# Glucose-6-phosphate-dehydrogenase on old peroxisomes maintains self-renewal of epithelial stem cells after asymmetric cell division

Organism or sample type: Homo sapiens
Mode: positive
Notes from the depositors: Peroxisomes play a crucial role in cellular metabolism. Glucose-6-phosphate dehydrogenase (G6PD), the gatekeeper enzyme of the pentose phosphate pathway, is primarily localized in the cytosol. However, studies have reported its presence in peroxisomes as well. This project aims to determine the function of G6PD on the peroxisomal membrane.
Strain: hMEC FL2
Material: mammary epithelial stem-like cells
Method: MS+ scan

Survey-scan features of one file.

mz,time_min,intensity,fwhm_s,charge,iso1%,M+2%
430.300,24.00,3.0e3,18,-,-,-
681.400,24.04,4.1e3,49,-,-,-
402.100,24.48,3.1e3,14,-,-,-
450.300,24.88,3.6e3,26,-,-,-
680.400,24.98,7.6e3,69,1,43,-
681.400,25.76,3.6e3,31,-,-,-
404.100,26.51,8.0e3,20,-,-,-
401.100,26.68,1.1e4,18,-,-,-
404.100,26.98,1.0e4,22,-,-,-
408.100,27.87,9.5e3,10,-,-,-
452.300,27.90,5.4e3,14,-,-,-
406.100,28.68,9.7e3,18,-,-,-
434.300,29.05,7.8e3,18,-,-,-
408.100,30.07,8.9e3,20,-,-,-
436.100,31.66,7.2e3,20,-,-,-
434.300,31.73,7.5e3,16,-,-,-
